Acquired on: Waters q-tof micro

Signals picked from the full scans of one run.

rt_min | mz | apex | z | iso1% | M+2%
2.23 | 638.336 | 1.5e3 | 1 | 39 | -
2.24 | 679.362 | 3.1e3 | 1 | 43 | 9
2.24 | 643.288 | 2.4e3 | - | - | -
2.24 | 659.266 | 4.3e3 | - | - | -
2.25 | 660.268 | 1.6e3 | - | - | -
2.27 | 401.342 | 6.1e3 | 1 | 38 | 6
2.27 | 536.408 | 2.5e3 | 1 | 39 | -
2.28 | 393.296 | 4.0e3 | - | - | -
2.28 | 371.316 | 2.1e3 | - | - | -
2.29 | 393.298 | 3.5e3 | - | - | -
2.29 | 409.273 | 1.9e3 | - | - | -
2.29 | 129.055 | 1.5e3 | - | - | -
2.30 | 1027.595 | 3.4e3 | 1 | 60 | -
2.34 | 622.443 | 2.9e3 | 1 | 36 | 15
2.35 | 746.530 | 1.8e3 | - | - | -
2.37 | 648.461 | 2.2e3 | - | - | -
2.39 | 298.310 | 2.0e3 | - | - | -
2.41 | 722.533 | 4.9e3 | 1 | 39 | -
2.42 | 494.361 | 3.1e3 | 1 | 36 | 9
2.45 | 940.603 | 1.8e3 | - | - | -
2.46 | 934.641 | 6.1e3 | 1 | 69 | -
2.46 | 939.596 | 3.5e3 | - | - | -
2.47 | 748.550 | 9.8e3 | 1 | 41 | 13
2.50 | 798.565 | 4.5e3 | 1 | 52 | 23
2.50 | 975.663 | 1.9e3 | 1 | 54 | -
2.50 | 459.304 | 1.8e3 | - | - | -
2.51 | 368.425 | 6.5e3 | 1 | 32 | -
2.51 | 459.298 | 1.8e3 | - | - | -
2.51 | 504.361 | 1.4e3 | 1 | 28 | -
2.51 | 746.533 | 2.3e3 | - | - | -
2.51 | 824.582 | 2.1e3 | - | - | -
2.52 | 824.577 | 2.0e3 | - | - | -
2.52 | 329.245 | 2.1e3 | 1 | 22 | -
2.52 | 770.529 | 1.9e3 | - | - | -
2.52 | 796.534 | 1.7e3 | - | - | -
2.52 | 820.539 | 1.4e3 | 1 | 40 | -
2.52 | 484.437 | 7.0e3 | 1 | 34 | 8
2.53 | 734.535 | 3.3e3 | 1 | 37 | -
2.54 | 772.546 | 1.9e3 | 1 | 45 | -
2.55 | 749.552 | 2.6e3 | - | - | -
2.56 | 734.546 | 1.8e3 | - | - | -
2.59 | 774.564 | 4.4e3 | 1 | 47 | -
2.62 | 823.487 | 4.1e3 | - | - | -
2.63 | 822.482 | 6.3e3 | - | - | -
2.64 | 824.486 | 1.8e3 | - | - | -
2.64 | 801.562 | 1.5e3 | - | - | -
2.64 | 640.537 | 1.5e3 | - | - | -
2.67 | 749.556 | 2.1e3 | - | - | -
2.68 | 772.552 | 1.4e3 | - | - | -
2.70 | 736.552 | 3.3e3 | - | - | -
2.71 | 750.565 | 2.2e3 | 1 | 36 | -
2.71 | 240.232 | 1.4e3 | - | - | -
2.71 | 312.327 | 2.0e3 | 1 | 24 | -
2.72 | 676.678 | 8.6e3 | 1 | 29 | -
2.72 | 303.306 | 4.1e3 | 1 | 33 | -
2.72 | 746.535 | 1.4e3 | - | - | -
2.72 | 775.567 | 1.4e3 | - | - | -
2.72 | 734.536 | 1.4e3 | - | - | -
2.75 | 722.536 | 1.1e4 | 1 | 39 | 10
2.75 | 762.569 | 4.8e3 | 1 | 41 | 11
2.79 | 777.584 | 1.5e3 | - | - | -
2.80 | 746.522 | 1.5e3 | - | - | -
2.80 | 438.505 | 1.9e3 | - | - | -
2.81 | 776.579 | 3.3e3 | - | - | -
2.82 | 778.596 | 1.6e3 | 1 | 21 | -
2.84 | 748.550 | 7.4e3 | 1 | 49 | -
2.85 | 750.562 | 5.0e3 | 1 | 40 | -
2.86 | 802.592 | 1.5e3 | - | - | -
2.87 | 647.508 | 1.7e3 | 1 | 43 | -
2.89 | 798.564 | 1.6e3 | 1 | 60 | -
2.89 | 722.533 | 2.9e3 | - | - | -
2.91 | 1011.596 | 1.5e3 | 1 | 60 | 28
2.91 | 509.326 | 1.4e3 | - | - | -
2.92 | 800.588 | 1.6e3 | - | - | -
2.92 | 672.455 | 1.5e3 | 1 | 60 | -
2.93 | 826.593 | 1.5e3 | - | - | -
2.93 | 673.528 | 3.2e3 | - | - | -
2.93 | 775.567 | 2.0e3 | - | - | -
2.94 | 684.496 | 1.8e3 | - | - | -
2.94 | 678.501 | 1.5e3 | - | - | -
2.94 | 674.530 | 1.6e3 | - | - | -
2.96 | 746.532 | 1.9e3 | - | - | -
2.96 | 622.478 | 1.5e3 | - | - | -
2.96 | 752.521 | 1.5e3 | - | - | -
2.99 | 852.555 | 4.2e3 | 1 | 46 | 16
3.00 | 772.548 | 4.4e3 | 1 | 51 | -
3.00 | 566.454 | 1.6e3 | 1 | 42 | -
3.01 | 517.343 | 1.7e3 | 1 | 27 | -
3.01 | 475.295 | 1.6e3 | - | - | -
3.04 | 800.576 | 2.0e3 | - | - | -
3.04 | 597.489 | 1.8e3 | 1 | 56 | 13
3.06 | 798.564 | 6.7e3 | 1 | 39 | -
3.06 | 802.541 | 1.9e3 | - | - | -
3.06 | 814.543 | 2.3e3 | - | - | -
3.06 | 736.547 | 1.6e3 | - | - | -
3.06 | 802.531 | 1.6e3 | - | - | -
3.06 | 802.581 | 1.5e3 | - | - | -
3.07 | 726.509 | 3.9e3 | 1 | 39 | 16
3.08 | 774.564 | 7.0e3 | 1 | 53 | -
3.08 | 677.493 | 1.5e3 | - | - | -
3.09 | 703.511 | 3.6e3 | - | - | -
3.09 | 775.559 | 2.7e3 | - | - | -
3.10 | 748.539 | 1.5e3 | - | - | -
3.10 | 750.564 | 6.4e3 | 1 | 51 | 14
3.10 | 452.520 | 1.8e3 | - | - | -
3.10 | 753.522 | 1.4e3 | 1 | 46 | -
3.11 | 800.581 | 2.3e3 | - | - | -
3.11 | 772.550 | 1.9e3 | 1 | 44 | -
3.11 | 736.530 | 2.1e3 | 1 | 41 | -
3.11 | 828.563 | 2.0e3 | - | - | -
3.13 | 1159.687 | 2.9e3 | 1 | 55 | -
3.13 | 748.551 | 2.1e3 | - | - | -
3.15 | 573.490 | 1.5e3 | - | - | -
3.15 | 802.597 | 1.5e3 | - | - | -
3.16 | 798.561 | 1.6e3 | - | - | -
3.17 | 734.544 | 2.5e3 | - | - | -
3.17 | 729.538 | 1.6e3 | - | - | -
3.17 | 752.523 | 7.7e3 | 1 | 49 | -
3.17 | 734.532 | 1.8e3 | 1 | 46 | -
3.18 | 828.555 | 8.1e3 | 1 | 52 | 17
3.18 | 829.580 | 2.5e3 | - | - | -
3.18 | 748.547 | 2.1e3 | - | - | -
3.19 | 883.532 | 2.0e3 | 1 | 61 | -
3.19 | 748.538 | 1.7e3 | - | - | -
3.20 | 623.504 | 3.9e3 | 1 | 46 | 25
3.20 | 676.488 | 1.4e3 | - | - | -
3.21 | 661.529 | 3.4e3 | 1 | 37 | -
3.21 | 854.573 | 3.0e3 | 1 | 52 | 19
3.21 | 800.520 | 1.8e3 | 1 | 65 | -
3.22 | 724.546 | 2.4e3 | 1 | 51 | -
3.22 | 816.491 | 1.5e3 | - | - | -
3.22 | 802.534 | 2.7e3 | 1 | 59 | -
3.23 | 664.494 | 3.2e3 | - | - | -
3.23 | 724.554 | 2.2e3 | 1 | 56 | -
3.23 | 900.556 | 2.8e3 | - | - | -
3.23 | 802.593 | 1.7e3 | 1 | 42 | -
3.23 | 708.550 | 1.6e3 | - | - | -
3.24 | 792.575 | 1.0e4 | 1 | 56 | 15
3.24 | 338.342 | 3.6e3 | - | - | -
3.25 | 429.373 | 9.2e3 | 1 | 47 | 7
3.25 | 469.366 | 4.3e3 | - | - | -
3.28 | 690.507 | 3.9e3 | 1 | 47 | -
3.28 | 746.536 | 2.3e3 | 1 | 47 | -
3.28 | 719.568 | 2.1e3 | 1 | 74 | -
3.28 | 750.508 | 1.6e3 | 1 | 53 | -
3.28 | 687.543 | 2.3e3 | - | - | -
3.28 | 658.475 | 2.3e3 | - | - | -
3.28 | 732.548 | 1.5e3 | - | - | -
3.29 | 818.589 | 3.5e3 | 1 | 41 | 12
3.29 | 801.649 | 1.6e3 | - | - | -
3.31 | 800.576 | 2.8e3 | - | - | -
3.31 | 712.525 | 6.3e3 | 1 | 47 | -
3.31 | 102.128 | 2.4e3 | - | - | -
3.31 | 776.522 | 1.9e3 | - | - | -
3.32 | 701.495 | 2.3e3 | - | - | -
3.32 | 830.565 | 1.8e3 | - | - | -
3.33 | 662.511 | 8.9e3 | 1 | 41 | -
3.33 | 738.547 | 1.7e3 | 1 | 48 | -
3.33 | 738.537 | 1.4e3 | 1 | 62 | -
3.34 | 700.491 | 5.1e3 | - | - | -
3.34 | 718.536 | 1.4e3 | - | - | -
3.35 | 766.537 | 1.8e3 | - | - | -
3.35 | 186.223 | 1.4e3 | - | - | -
3.35 | 764.617 | 1.7e3 | 1 | 43 | -
3.35 | 727.514 | 1.4e3 | - | - | -
3.36 | 805.620 | 1.9e3 | - | - | -
3.36 | 717.528 | 1.7e3 | - | - | -
3.36 | 836.525 | 1.8e3 | 1 | 45 | -
3.36 | 726.508 | 2.5e3 | - | - | -
3.37 | 772.548 | 6.3e3 | - | - | -
3.37 | 366.374 | 2.4e3 | - | - | -
3.37 | 496.341 | 2.1e3 | 1 | 35 | -
3.37 | 789.527 | 1.6e3 | - | - | -
3.37 | 748.548 | 2.6e3 | 1 | 58 | -
3.38 | 774.561 | 2.0e3 | - | - | -
3.38 | 104.107 | 1.5e3 | - | - | -
3.38 | 788.522 | 2.9e3 | - | - | -
3.39 | 773.548 | 3.5e3 | - | - | -
3.39 | 340.360 | 2.6e3 | 1 | 24 | -
3.40 | 816.499 | 3.0e3 | 1 | 40 | -
3.40 | 746.531 | 1.6e3 | 1 | 37 | -
3.41 | 792.495 | 3.2e3 | - | - | -
3.41 | 801.646 | 3.1e3 | 1 | 59 | 26
3.41 | 204.087 | 1.6e3 | - | - | -
3.41 | 800.524 | 6.5e3 | 1 | 47 | -
3.41 | 892.528 | 5.9e3 | 1 | 53 | 62
3.41 | 893.527 | 4.0e3 | - | - | -
3.41 | 623.502 | 3.2e3 | - | - | -
3.41 | 777.522 | 3.0e3 | - | - | -
3.41 | 792.564 | 1.6e3 | - | - | -
3.41 | 944.541 | 1.4e3 | 1 | 42 | -
3.41 | 717.549 | 6.0e3 | 1 | 37 | -
3.41 | 773.536 | 2.1e3 | - | - | -
3.42 | 802.594 | 2.7e3 | 1 | 62 | -
3.42 | 337.275 | 2.0e3 | - | - | -
3.42 | 757.548 | 1.4e3 | - | - | -
3.42 | 793.503 | 1.4e3 | - | - | -
3.42 | 339.290 | 2.4e3 | 1 | 30 | -
3.42 | 624.511 | 1.7e3 | - | - | -
3.42 | 814.536 | 1.5e3 | - | - | -
